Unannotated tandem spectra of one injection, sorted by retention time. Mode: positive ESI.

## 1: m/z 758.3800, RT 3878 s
184.0731 999
758.3823 235
395.3516 127
367.3204 66
364.2599 26
339.2893 14
392.2921 13
369.3357 11
124.9994 10

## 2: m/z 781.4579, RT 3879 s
656.6302 999
146.9816 828
657.6342 651
634.6464 112
292.3000 86
120.9660 65
635.6504 61
392.3215 45
391.3192 43
598.4868 36
164.0079 34
95.0848 33
109.1008 33
185.0167 32
121.1025 29
293.3004 28
206.8741 27
147.0266 26

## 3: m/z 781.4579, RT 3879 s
656.8634 999
657.8633 533
390.4279 95
721.7644 91
737.8196 91
763.8635 70
391.4813 68
738.7897 50
722.8243 49
664.9967 41
762.9620 41
683.9644 29
392.4634 26
764.7740 20
479.6583 13
654.7894 12
481.5743 12
597.8241 11

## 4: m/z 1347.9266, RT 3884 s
1270.8104 999
911.4622 946
1288.1234 827
1330.5045 812
1329.3162 759
1310.7570 756
743.5544 748
1320.3397 688
1022.5126 673
1216.2722 654
1303.7776 544
1260.9215 521
1213.7467 508
1264.7870 471
780.8846 441
769.8658 441
925.3058 440
1173.5128 440

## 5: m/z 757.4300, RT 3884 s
739.8979 999
740.6594 695
738.8694 271
697.7736 241
382.6672 219
391.6794 217
342.1938 205
362.6505 160
665.8724 127
640.9835 120
361.6967 112
698.7646 103
721.9771 91
681.8665 75
700.0231 69
343.1639 67
700.8435 66
658.0409 62

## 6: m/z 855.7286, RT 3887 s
714.9109 999
184.1467 617
838.0203 297
796.8745 208
184.8368 99
713.9360 84
715.5845 62
795.9138 38
837.0773 20
672.9806 13
839.0197 13
797.8398 12

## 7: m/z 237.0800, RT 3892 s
195.0360 999
116.9680 492
237.0831 132
134.9785 68
152.9890 18

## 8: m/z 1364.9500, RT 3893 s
1202.2631 999
752.2284 848
1338.0358 834
1318.7587 833
1029.3870 793
1352.6610 780
1314.8070 757
966.0225 707
1220.2974 700
779.9025 677
562.9692 668
1203.4867 582
1256.4198 546
1086.2690 540
490.1838 519
684.1423 515
949.7225 513
1349.0498 488

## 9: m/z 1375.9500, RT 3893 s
1173.4188 999
1165.5679 610
1154.6610 481
1134.0144 463
1357.4705 460
388.9729 384
1322.3408 371
1263.6820 368
1175.3843 364
1291.1538 350
369.8109 339
1107.6466 329
1055.7804 329
1325.2378 323
1359.5870 318
1271.7751 317
698.9229 317
596.3061 310

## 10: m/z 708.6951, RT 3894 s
653.6907 999
691.9338 298
651.9247 258
690.9254 227
597.6262 112
664.7527 92
692.9170 90
650.8219 60
654.6796 56
649.8690 53
663.6112 53
426.6861 48
673.7592 46
661.9235 44
624.1080 30
635.1024 28
625.8636 27
399.4734 27

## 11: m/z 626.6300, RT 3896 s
608.6235 999
285.2978 216
284.2946 159
267.2872 146
286.3002 99
266.2847 89
341.3614 76
590.6132 57
303.3086 50
268.2904 45
342.3648 42
95.0853 38
340.3571 36
607.6586 29
606.6304 23
301.3286 23
302.3078 22
97.1010 19

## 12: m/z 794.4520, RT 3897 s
735.8380 999
776.9401 767
521.6516 478
751.7948 473
670.8719 461
495.5940 367
614.8259 326
669.9487 316
758.7830 310
738.8947 308
735.0206 302
653.7666 300
184.1912 250
632.7347 211
605.7498 200
777.9980 190
748.4680 186
776.0272 165

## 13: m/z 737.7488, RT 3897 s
719.8755 999
720.7535 716
702.9017 607
681.7013 404
551.7273 311
677.7734 204
679.9508 194
650.9697 154
678.6923 127
695.8627 121
719.2034 112
662.6571 101
691.9458 100
705.9020 96
693.7854 89
620.6458 80
589.3743 75
534.7684 73

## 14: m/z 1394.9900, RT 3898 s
848.7911 999
847.6685 914
821.6713 607
822.7952 524
574.9110 415
1386.2036 395
1314.3871 313
849.8654 259
547.7201 219
863.8923 191
1377.6962 181
819.7020 179
940.5657 169
751.8676 145
1356.3629 135
548.5673 128
440.2601 124
1233.0449 115

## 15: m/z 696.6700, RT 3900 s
678.6662 999
660.6539 119
677.6603 115
300.2894 106
282.2789 99
301.2930 97
329.3239 94
696.6597 90
328.3203 90
283.2817 75
311.3150 74
310.3101 60
265.2712 50
293.3040 47
311.2911 46
292.2994 41
330.3260 40
347.3347 38

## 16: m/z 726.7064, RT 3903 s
708.8237 999
668.8844 831
364.3932 788
707.8929 724
390.3911 482
363.4335 268
608.9067 243
669.8708 222
670.8385 144
709.8956 124
609.8947 123
539.6995 106
667.7604 90
585.6968 88
388.4687 78
595.8603 65
690.0132 65
666.9657 62

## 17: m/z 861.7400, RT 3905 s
184.1852 999
843.9907 318
676.9127 142
185.1435 90
842.9950 77
802.0139 46
844.9604 41
803.0079 31
680.9983 26
655.7678 24
829.7188 23
720.8326 16
800.8881 15
785.7987 12
817.0714 12
606.7441 12
681.9064 11
774.8145 11

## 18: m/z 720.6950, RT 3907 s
662.8375 999
702.9338 709
644.9132 618
703.8568 404
184.0974 383
579.7380 248
702.0686 223
685.9026 186
451.4629 182
601.8337 164
423.4906 113
593.5632 91
421.4880 89
184.9030 70
577.6859 66
706.0035 66
594.6630 65
674.9824 55

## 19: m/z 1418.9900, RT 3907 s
871.7172 999
825.7195 774
843.7166 712
844.7592 647
872.7275 530
853.6389 522
854.7834 351
547.7117 192
575.6948 186
826.6123 184
576.7552 101
873.4962 61
548.6948 61
689.7200 59
827.2274 57
1165.1428 53
846.7562 52
297.0370 52

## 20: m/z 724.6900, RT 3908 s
706.8917 999
681.7208 174
666.7938 130
705.8883 130
707.7722 130
364.4126 125
689.9359 117
390.4429 107
688.8911 85
648.9451 73
668.7240 54
680.7937 44
665.8757 37
578.8875 33
599.7437 31
667.7662 30
692.8761 28
574.5518 27

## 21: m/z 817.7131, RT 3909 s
184.1157 999
633.7852 278
185.0338 173
801.1068 135
677.8152 52
800.4899 15
694.8297 11
186.1506 11
801.9069 10

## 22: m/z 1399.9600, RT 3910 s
852.6724 999
851.7599 933
824.6947 871
823.6505 854
822.6996 736
850.7505 678
853.8083 454
825.7439 360
577.7726 293
548.4390 266
550.7809 242
576.8103 241
578.6284 234
1382.6305 198
549.4586 142
551.6980 140
849.9719 140
1376.0913 139

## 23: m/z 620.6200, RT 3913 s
602.7995 999
601.8802 262
590.8138 161
603.4644 53
589.8521 42
600.8281 25
284.3497 22
592.9550 16
252.3042 16

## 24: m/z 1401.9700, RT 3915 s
1307.0205 999
1382.1719 234
1366.5302 222
550.5684 209
1383.5671 202
1102.1593 195
851.8234 183
1145.5706 169
733.9509 157
1216.4340 154
850.0430 139
1379.2751 138
1327.6477 135
1364.9982 133
1234.2167 131
584.3136 131
1321.0085 131
797.1179 125

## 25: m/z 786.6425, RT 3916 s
184.0730 999
395.3515 139
423.3828 122
124.9996 57
97.1011 51
294.3150 49
95.0854 48
266.2838 45
109.1011 38
392.2921 25
364.2606 24
111.1168 22
123.1166 20
121.1011 20
135.1166 19
149.1322 14
98.9841 13
349.3466 12

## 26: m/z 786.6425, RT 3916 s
392.4622 999
364.3930 784
768.8899 304
184.1443 249
365.0137 58
768.2651 36
393.3781 34
645.8207 33
396.1604 27
390.4200 25
769.7902 14

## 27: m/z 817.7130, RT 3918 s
184.1010 999
799.9138 155
676.8202 145
632.7615 115
184.8852 59
186.0884 17
631.9716 11

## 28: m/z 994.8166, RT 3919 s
977.1265 999
434.4054 578
408.4528 482
656.7300 444
629.7495 410
935.0059 351
497.7402 309
417.4344 307
561.6447 307
575.7209 272
936.7073 270
603.5566 250
937.3545 229
977.9070 211
740.8237 200
406.4340 193
963.0144 190
782.8400 183

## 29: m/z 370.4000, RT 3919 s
301.2207 999
329.2292 167
353.3666 162
195.0737 79
286.3329 29
220.1192 27
147.1139 26
295.2834 21
269.0834 19
218.7505 18
161.1236 17
205.2280 15
311.2176 11

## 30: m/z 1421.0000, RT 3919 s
847.7855 999
848.7383 865
1394.2111 555
1374.7673 420
1239.6840 342
874.8347 335
574.8054 274
821.7700 268
873.7523 242
1412.6167 187
844.8601 183
898.3870 173
577.8184 159
1208.0780 158
1371.3254 156
1396.9995 155
1105.4017 153
583.4418 148

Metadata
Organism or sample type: Homo sapiens
MS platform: LTQ Orbitrap Velos
Time: 0 h
Method: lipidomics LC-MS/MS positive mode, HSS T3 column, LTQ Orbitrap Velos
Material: primary human airway epithelial cells
Treatment: icMERS-CoV infection
Data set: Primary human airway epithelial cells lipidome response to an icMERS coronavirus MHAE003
